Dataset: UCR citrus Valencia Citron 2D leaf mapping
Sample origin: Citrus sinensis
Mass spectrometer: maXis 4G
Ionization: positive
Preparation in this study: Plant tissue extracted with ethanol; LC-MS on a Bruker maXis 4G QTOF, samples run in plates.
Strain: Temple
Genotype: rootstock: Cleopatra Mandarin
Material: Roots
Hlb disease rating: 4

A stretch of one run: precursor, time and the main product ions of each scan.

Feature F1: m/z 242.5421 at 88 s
107.051 / 166
108.053 / 121
121.064 / 150
131.000 / 150
149.011 / 169
163.030 / 137
189.052 / 160
199.026 / 121
201.047 / 166
215.007 / 128
220.044 / 121
221.078 / 160
230.040 / 919
239.046 / 999

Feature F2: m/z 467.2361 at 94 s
82.013 / 143
83.050 / 184
133.066 / 154
160.075 / 409
166.085 / 150
199.074 / 146
201.072 / 180
210.075 / 135
311.129 / 184
319.015 / 180
322.138 / 143
378.052 / 207
465.214 / 255
467.239 / 999

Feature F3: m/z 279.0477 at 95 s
98.972 / 119
105.032 / 999
129.100 / 155
177.008 / 119
190.044 / 114
191.035 / 128
217.109 / 141
231.930 / 128
232.069 / 137
253.169 / 123
257.029 / 137
261.140 / 137
267.067 / 150
279.044 / 196

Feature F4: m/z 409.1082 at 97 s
177.056 / 407
179.056 / 163
187.143 / 420
199.033 / 184
233.035 / 163
249.136 / 210
261.110 / 219
305.100 / 219
323.103 / 227
347.154 / 176
365.121 / 330
389.026 / 184
407.154 / 382
409.108 / 999

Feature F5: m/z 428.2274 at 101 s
127.040 / 158
128.070 / 263
142.085 / 232
145.086 / 103
150.075 / 592
177.053 / 468
188.090 / 999
189.091 / 198
222.111 / 169
295.111 / 520
318.097 / 103
384.170 / 140
426.113 / 144
428.224 / 650

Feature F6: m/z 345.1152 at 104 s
105.067 / 35
163.070 / 31
163.112 / 94
173.083 / 39
177.054 / 65
178.219 / 31
182.082 / 38
207.066 / 67
277.001 / 34
301.120 / 53
323.091 / 37
343.139 / 77
343.177 / 43
345.115 / 999

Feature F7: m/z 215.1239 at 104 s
98.972 / 179
105.034 / 145
133.106 / 125
140.983 / 130
156.013 / 174
164.004 / 159
177.012 / 174
181.076 / 169
184.077 / 125
184.963 / 135
188.071 / 145
195.016 / 179
198.051 / 169
215.122 / 999

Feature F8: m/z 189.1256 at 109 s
105.065 / 73
129.071 / 108
147.114 / 97
148.120 / 87
153.006 / 62
153.077 / 73
156.092 / 149
160.949 / 118
177.983 / 62
189.124 / 999

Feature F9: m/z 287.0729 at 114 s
138.028 / 100
141.094 / 171
165.105 / 111
183.083 / 104
191.146 / 100
207.024 / 115
207.060 / 111
243.094 / 104
254.034 / 219
262.070 / 100
266.728 / 126
275.098 / 186
278.055 / 104
287.072 / 999

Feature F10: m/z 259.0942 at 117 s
116.990 / 58
132.958 / 63
189.054 / 176
191.890 / 60
205.034 / 76
214.048 / 69
217.047 / 150
227.074 / 111
229.049 / 209
234.950 / 145
244.071 / 158
252.957 / 87
253.948 / 65
259.092 / 999

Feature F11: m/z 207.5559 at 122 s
125.990 / 107
147.042 / 111
148.896 / 83
162.000 / 96
162.018 / 76
173.009 / 152
175.038 / 285
177.003 / 226
184.968 / 104
186.071 / 100
188.041 / 118
195.997 / 76
196.047 / 999
205.854 / 89

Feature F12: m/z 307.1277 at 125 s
145.042 / 172
147.078 / 143
176.113 / 118
207.066 / 139
221.035 / 126
244.101 / 113
245.895 / 118
255.050 / 118
256.108 / 118
273.062 / 122
273.121 / 168
287.079 / 118
294.147 / 168
307.126 / 999

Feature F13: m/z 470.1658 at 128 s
145.030 / 71
149.091 / 77
159.030 / 58
175.108 / 61
177.054 / 555
178.060 / 80
205.116 / 62
207.141 / 136
222.110 / 999
223.110 / 116
225.148 / 108
249.058 / 54
468.161 / 58
470.163 / 291

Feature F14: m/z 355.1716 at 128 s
121.098 / 70
173.027 / 70
181.047 / 93
193.058 / 68
231.139 / 88
234.020 / 176
234.060 / 68
272.123 / 108
296.964 / 75
301.253 / 77
332.070 / 79
346.122 / 70
353.150 / 106
355.173 / 999

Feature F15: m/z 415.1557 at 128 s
85.027 / 94
125.100 / 82
149.093 / 260
179.035 / 82
223.026 / 89
241.072 / 107
287.036 / 121
325.136 / 102
370.152 / 146
371.164 / 126
413.057 / 99
413.137 / 578
413.215 / 121
415.157 / 999

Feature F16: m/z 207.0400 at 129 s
107.082 / 613
121.098 / 749
123.114 / 636
131.089 / 500
134.990 / 636
137.132 / 454
143.088 / 477
156.095 / 522
167.010 / 999
173.095 / 522
185.979 / 500
194.967 / 454
195.072 / 749
202.976 / 500

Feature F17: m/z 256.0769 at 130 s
98.976 / 216
116.984 / 177
144.981 / 198
147.116 / 624
158.994 / 472
177.007 / 999
189.131 / 206
202.985 / 689
207.141 / 620
219.015 / 216
234.084 / 220
244.068 / 206
244.996 / 415
256.076 / 508

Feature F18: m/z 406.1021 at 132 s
85.030 / 99
127.037 / 122
139.112 / 94
157.117 / 95
177.053 / 124
252.054 / 136
267.105 / 94
303.087 / 173
304.090 / 92
333.070 / 146
359.035 / 88
377.052 / 176
395.064 / 206
406.101 / 999

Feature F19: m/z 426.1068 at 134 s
178.051 / 449
202.106 / 155
242.084 / 170
279.101 / 197
289.067 / 163
345.084 / 387
368.103 / 151
381.988 / 151
405.092 / 999
406.092 / 298
417.039 / 166
423.078 / 159
424.093 / 407
426.102 / 275

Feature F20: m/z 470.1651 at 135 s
119.082 / 211
123.080 / 146
127.036 / 122
149.095 / 149
177.052 / 285
190.090 / 149
203.174 / 149
207.137 / 999
222.107 / 294
223.113 / 152
303.089 / 125
433.122 / 143
468.140 / 205
470.170 / 497

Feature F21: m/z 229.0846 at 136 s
115.059 / 50
123.121 / 58
142.072 / 60
159.044 / 66
160.047 / 62
175.041 / 260
181.949 / 60
185.052 / 65
187.035 / 117
211.073 / 117
213.058 / 50
214.063 / 99
215.065 / 52
229.082 / 999

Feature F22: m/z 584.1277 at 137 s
313.070 / 375
314.073 / 126
369.026 / 128
387.036 / 276
405.048 / 179
433.115 / 239
435.057 / 87
437.078 / 110
455.092 / 275
456.101 / 90
489.069 / 86
518.610 / 102
565.160 / 149
584.128 / 999

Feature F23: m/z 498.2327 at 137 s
130.938 / 205
133.101 / 257
152.069 / 187
170.079 / 425
185.096 / 219
207.094 / 219
219.018 / 252
297.076 / 247
313.068 / 327
315.198 / 229
319.157 / 383
451.187 / 313
495.180 / 999
496.161 / 644

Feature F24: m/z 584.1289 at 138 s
127.042 / 197
283.056 / 164
309.070 / 177
313.069 / 562
369.029 / 187
387.035 / 168
405.048 / 352
433.107 / 302
435.121 / 164
437.098 / 151
455.086 / 414
458.089 / 283
524.096 / 171
584.129 / 999

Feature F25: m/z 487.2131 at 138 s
163.045 / 48
175.039 / 47
175.109 / 51
179.104 / 45
207.065 / 87
207.134 / 61
239.125 / 204
267.131 / 42
273.152 / 64
291.158 / 78
328.158 / 41
359.040 / 53
485.204 / 44
487.211 / 999

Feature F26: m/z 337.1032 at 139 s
122.055 / 72
149.027 / 103
203.113 / 66
215.987 / 68
219.072 / 72
225.043 / 109
238.130 / 87
239.113 / 72
263.058 / 92
265.076 / 92
294.924 / 146
305.130 / 66
313.072 / 103
337.102 / 999

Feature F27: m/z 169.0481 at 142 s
86.020 / 157
97.007 / 134
130.006 / 389
137.020 / 999
143.037 / 106
148.016 / 546
151.038 / 88
169.046 / 856

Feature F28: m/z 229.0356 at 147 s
97.026 / 629
99.041 / 617
127.037 / 617
159.048 / 432
175.039 / 999
178.999 / 333
187.033 / 358
201.089 / 370
211.072 / 703
213.052 / 790
214.061 / 715
215.065 / 567
222.097 / 419
229.039 / 481

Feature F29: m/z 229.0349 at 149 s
109.024 / 247
121.023 / 293
150.062 / 202
159.041 / 220
175.037 / 999
177.007 / 394
185.065 / 816
186.957 / 220
187.038 / 715
189.046 / 211
191.021 / 229
201.054 / 367
213.053 / 330
214.064 / 596

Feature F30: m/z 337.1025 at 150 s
123.120 / 116
204.096 / 119
210.978 / 94
227.030 / 83
237.955 / 88
266.042 / 138
276.910 / 80
278.136 / 88
294.914 / 146
310.066 / 86
312.064 / 88
327.114 / 91
335.073 / 121
337.103 / 999
